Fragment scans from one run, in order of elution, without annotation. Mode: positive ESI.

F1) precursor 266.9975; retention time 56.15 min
> 123.0950|656
> 155.0243|2004
> 165.2130|721
> 169.1404|2903
> 184.7923|2607
> 199.1130|748
> 211.1101|5103
> 221.2090|1453
> 225.1679|811
> 231.2079|3721
> 241.0846|643
> 248.1491|735
> 249.1385|10000
> 250.9427|4453

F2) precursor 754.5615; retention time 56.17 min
> 361.2825|1290
> 362.2834|2426
> 363.2885|1373
> 364.2805|746
> 365.2778|910
> 366.2747|444
> 390.3904|447
> 391.3499|442
> 392.3252|5161
> 393.3137|8081
> 394.3088|4524
> 613.6017|10000
> 695.5392|614
> 736.6140|2942

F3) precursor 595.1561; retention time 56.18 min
> 297.0105|897
> 298.1177|1063
> 339.1688|1321
> 340.1348|1181
> 356.1488|839
> 371.0984|775
> 372.1663|1954
> 414.1448|802
> 446.1478|1669
> 518.2755|1963
> 549.5082|762
> 563.4677|835
> 576.5374|1781
> 578.1136|10000

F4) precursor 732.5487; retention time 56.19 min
> 184.0210|10000
> 591.5768|2299
> 633.5709|582
> 634.5719|1515

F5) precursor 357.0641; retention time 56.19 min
> 266.9984|465
> 268.9949|1581
> 270.9737|589
> 285.0084|3086
> 286.0086|2620
> 287.0054|10000
> 357.0660|2040

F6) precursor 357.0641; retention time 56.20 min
> 267.0250|2317
> 267.9401|2225
> 268.9796|10000
> 341.0629|548

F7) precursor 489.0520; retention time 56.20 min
> 149.0441|2834
> 167.0544|546
> 400.9832|10000
> 418.9938|5693
> 489.0541|462

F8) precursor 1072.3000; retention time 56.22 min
> 281.0717|1138
> 282.0255|953
> 341.0339|1206
> 355.0597|3584
> 356.1228|1799
> 371.1039|688
> 429.1162|1532
> 430.1578|1176
> 445.2224|571
> 503.1691|1490
> 504.2031|1946
> 1022.1542|575
> 1036.7172|851
> 1038.2145|10000

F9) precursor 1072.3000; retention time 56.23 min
> 267.0377|1116
> 281.0107|2070
> 325.0509|599
> 341.0200|1520
> 355.0523|6128
> 371.0631|1334
> 429.1497|4861
> 445.1844|1757
> 503.1507|4802
> 577.1776|1105
> 1021.1963|611
> 1035.6667|662
> 1036.6494|2583
> 1037.3691|10000

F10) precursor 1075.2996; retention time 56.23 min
> 281.1614|1249
> 341.1111|661
> 355.1603|1793
> 356.1055|1193
> 357.0931|986
> 357.9960|803
> 429.1718|887
> 430.1586|806
> 431.0505|682
> 503.5148|576
> 504.1915|684
> 505.1654|784
> 1039.0669|1741
> 1040.1976|10000

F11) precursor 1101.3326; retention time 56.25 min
> 281.0627|3713
> 281.9809|2233
> 341.0707|3774
> 355.0260|10000
> 356.0313|6582
> 356.9891|5947
> 371.1447|4138
> 429.1349|8955
> 430.1968|3706
> 431.1108|4734
> 503.1297|3535
> 504.1382|3657
> 505.0479|3005
> 1039.3080|7051

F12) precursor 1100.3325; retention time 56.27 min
> 250.8074|1390
> 267.0110|1493
> 280.9526|5068
> 340.9800|2264
> 355.1245|10000
> 356.1023|5742
> 371.0252|2864
> 429.0944|4951
> 430.0720|4297
> 445.0894|2065
> 446.0881|2242
> 503.1609|3796
> 504.1520|5591
> 1038.1803|5195

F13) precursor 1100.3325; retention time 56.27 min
> 248.9981|439
> 267.0161|1005
> 281.0565|3035
> 325.0551|1030
> 341.0009|2384
> 355.0427|10000
> 371.1453|2900
> 414.9694|463
> 429.1276|5571
> 445.1121|2103
> 503.2334|4004
> 577.1234|931
> 1036.5148|844
> 1037.3059|2115

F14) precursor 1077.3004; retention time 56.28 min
> 355.0706|1578
> 356.0721|742
> 357.1346|1906
> 358.1244|1250
> 429.1974|472
> 430.1788|608
> 431.0739|943
> 432.0858|798
> 433.0657|489
> 504.2659|486
> 505.2166|904
> 506.1797|501
> 1040.9490|917
> 1042.1810|10000

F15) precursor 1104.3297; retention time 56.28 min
> 282.0341|2062
> 283.2464|3604
> 355.2016|6045
> 356.2066|5220
> 357.1758|7090
> 358.1624|3179
> 373.3024|4387
> 431.1584|5825
> 432.2275|2465
> 446.2349|2040
> 447.2385|5698
> 448.1611|2673
> 505.2293|4434
> 1041.2809|10000

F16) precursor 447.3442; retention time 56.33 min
> 85.1200|1831
> 99.0653|1613
> 141.0659|6812
> 148.9379|567
> 289.0783|10000
> 307.1786|3010
> 431.1064|2869

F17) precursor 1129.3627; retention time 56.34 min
> 281.0799|4243
> 381.2473|3250
> 429.2762|3186
> 489.1284|3564
> 563.3226|7515
> 623.4520|6191
> 772.0686|3652
> 909.9758|4880
> 971.3230|4072
> 1004.6927|3042
> 1097.3257|2446
> 1111.9778|8540
> 1112.7958|10000
> 1114.1407|4260

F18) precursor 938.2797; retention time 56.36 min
> 266.9620|1490
> 281.1082|1271
> 341.0541|1125
> 355.0637|4170
> 371.1869|528
> 429.0334|10000
> 445.2143|1471
> 456.4186|516
> 519.2740|1068
> 577.0862|652
> 889.1027|4612
> 889.7773|691
> 903.3561|3845
> 919.8999|575

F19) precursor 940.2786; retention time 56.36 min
> 281.1100|1544
> 282.1417|1504
> 324.9982|1611
> 355.1751|5942
> 371.0854|1987
> 373.1724|2996
> 429.2406|9238
> 430.1953|3040
> 431.1978|6738
> 447.0978|2812
> 890.3038|2922
> 891.2826|7656
> 893.9315|2532
> 905.3177|10000

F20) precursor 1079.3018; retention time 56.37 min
> 1044.3535|10000

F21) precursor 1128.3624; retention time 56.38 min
> 267.2557|5645
> 355.1761|4919
> 417.3406|4202
> 473.3564|4302
> 505.3114|6357
> 551.1605|7251
> 642.6036|5200
> 815.7094|5352
> 1054.0709|4536
> 1069.0151|4058
> 1108.6709|10000
> 1109.9829|9434
> 1111.0272|6807
> 1111.8289|5332

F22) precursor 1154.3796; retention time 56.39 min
> 281.1611|6377
> 503.2567|6353
> 505.3664|3440
> 588.7076|10000
> 644.8507|3489
> 671.6371|3523
> 720.6178|6104
> 757.6111|5215
> 821.0530|4414
> 840.5087|5483
> 931.9395|3948
> 1118.5118|4802
> 1125.2749|4209
> 1136.1010|7349

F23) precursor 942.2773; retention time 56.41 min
> 281.0320|1189
> 327.2272|1159
> 341.2190|1177
> 355.0212|1267
> 356.0995|3176
> 357.1832|3608
> 429.1267|1445
> 431.1634|3892
> 432.1655|3503
> 433.2607|1661
> 446.9798|1838
> 893.1150|10000
> 907.2959|9531
> 923.7947|1820

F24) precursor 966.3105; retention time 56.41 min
> 267.0110|634
> 281.0781|1681
> 341.0623|1973
> 355.0403|7148
> 371.1400|1327
> 429.0765|10000
> 445.2468|1812
> 503.1491|1150
> 519.1198|539
> 593.3022|498
> 651.2544|476
> 888.7173|478
> 889.3892|2483
> 948.6118|475

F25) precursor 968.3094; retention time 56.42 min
> 267.0308|1559
> 281.1259|1605
> 341.2790|2057
> 355.1181|3979
> 356.1446|3062
> 357.2013|3357
> 371.1498|2041
> 429.1703|10000
> 430.2349|5859
> 431.1655|4131
> 445.2263|1390
> 653.2302|1120
> 891.3861|3135
> 905.4191|4814

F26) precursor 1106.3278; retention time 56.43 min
> 282.0770|2910
> 283.0815|2534
> 343.0763|2240
> 356.1108|8145
> 357.1170|10000
> 358.0350|7676
> 359.1016|3237
> 372.1451|2371
> 373.4210|7466
> 432.0394|2192
> 433.0573|8066
> 447.1465|3726
> 505.1348|2233
> 1043.2609|8369

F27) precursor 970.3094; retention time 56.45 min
> 341.0768|2737
> 342.0953|2588
> 343.0134|2993
> 357.0350|2426
> 371.1144|3374
> 430.1127|5459
> 431.1630|4514
> 432.1357|10000
> 433.2143|7061
> 445.0658|2485
> 808.7780|3943
> 834.6515|2869
> 893.4163|7344
> 907.2810|5552

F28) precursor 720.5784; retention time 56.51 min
> 184.0074|10000
> 185.0063|2600
> 185.9738|1063
> 479.3479|583
> 480.3308|528

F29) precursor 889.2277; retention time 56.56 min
> 184.0811|10000
> 184.9691|1055
> 340.9117|1703
> 355.1026|1646
> 429.1593|2573
> 622.3958|1129
> 703.6521|1628
> 704.6118|1160
> 801.7958|1697
> 804.6808|1873
> 829.5808|1892
> 853.8567|1857
> 870.9915|1156
> 871.8195|4773

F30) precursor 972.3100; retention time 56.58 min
> 343.0024|2761
> 355.2055|2788
> 356.0380|5664
> 357.0712|6934
> 358.1193|2817
> 359.0977|8633
> 431.0654|10000
> 432.1473|5479
> 433.1481|7671
> 434.1523|6411
> 657.1663|4380
> 895.2753|9673
> 909.3781|7334
> 954.0715|3845

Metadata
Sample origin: Mus musculus
Acquired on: LTQ Orbitrap Velos Pro
Method: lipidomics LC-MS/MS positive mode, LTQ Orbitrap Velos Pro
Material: lung
Time: 2 days
Study: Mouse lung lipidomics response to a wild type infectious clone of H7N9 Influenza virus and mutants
